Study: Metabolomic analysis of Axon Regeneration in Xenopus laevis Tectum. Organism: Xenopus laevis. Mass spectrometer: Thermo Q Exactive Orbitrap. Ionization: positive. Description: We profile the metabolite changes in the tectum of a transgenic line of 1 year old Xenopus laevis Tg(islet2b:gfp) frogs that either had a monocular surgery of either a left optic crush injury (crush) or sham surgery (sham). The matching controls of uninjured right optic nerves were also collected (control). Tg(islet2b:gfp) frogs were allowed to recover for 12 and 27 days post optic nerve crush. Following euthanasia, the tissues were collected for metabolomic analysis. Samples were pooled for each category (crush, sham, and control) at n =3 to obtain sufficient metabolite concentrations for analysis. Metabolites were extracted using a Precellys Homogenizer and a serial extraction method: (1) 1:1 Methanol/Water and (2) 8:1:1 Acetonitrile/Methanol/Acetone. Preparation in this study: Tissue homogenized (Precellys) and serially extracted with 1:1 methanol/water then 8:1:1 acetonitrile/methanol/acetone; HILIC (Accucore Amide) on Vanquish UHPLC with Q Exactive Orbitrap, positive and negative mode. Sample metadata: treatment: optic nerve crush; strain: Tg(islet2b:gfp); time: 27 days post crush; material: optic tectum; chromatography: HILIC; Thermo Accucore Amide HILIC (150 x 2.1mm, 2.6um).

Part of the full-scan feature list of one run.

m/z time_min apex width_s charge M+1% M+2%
87.100 2.45 4.4e5 4 - - -
75.100 2.45 3.3e5 4 - - -
100.112 2.45 3.3e5 4 - - -
103.095 2.45 2.7e5 4 - - -
123.079 2.45 2.5e5 4 - - -
81.045 2.45 2.4e5 4 - - -
85.077 2.45 2.4e5 4 - - -
108.081 2.45 1.1e5 5 - - -
106.065 2.45 1.1e5 5 - - -
99.092 2.45 1.0e5 6 - - -
90.977 2.45 7.5e4 5 - - -
116.143 2.45 6.6e4 4 - - -
109.076 2.45 5.4e4 4 - - -
106.086 2.45 5.2e4 4 - - -
148.114 2.45 4.9e4 5 - - -
121.016 2.56 1.7e5 5 - - -
81.988 2.56 1.6e5 3 - - -
178.072 2.56 7.9e4 7 - - -
792.552 2.56 7.3e4 3 1 61 -
278.067 2.56 6.2e4 3 - - -
591.350 2.56 6.0e4 6 - - -
272.258 2.58 4.6e5 3 1 15 -
154.072 2.58 4.5e5 3 - - -
116.107 2.58 4.4e5 3 - - -
365.156 2.58 4.3e5 4 1 16 -
388.253 2.58 4.3e5 4 1 17 -
261.130 2.58 4.2e5 4 - - -
81.045 2.58 4.2e5 3 - - -
123.079 2.58 4.1e5 3 - - -
305.156 2.58 4.1e5 3 - - -
344.227 2.58 3.9e5 4 1 16 34
146.980 2.58 3.8e5 4 - - -
277.113 2.58 3.8e5 3 1 25 -
346.310 2.58 3.8e5 3 1 20 -
321.130 2.58 3.7e5 3 - - -
198.097 2.58 3.6e5 4 - - -
139.123 2.58 3.6e5 4 - - -
85.077 2.58 3.5e5 3 - - -
780.457 2.58 3.5e5 4 1 39 -
300.201 2.58 3.3e5 4 1 10 -
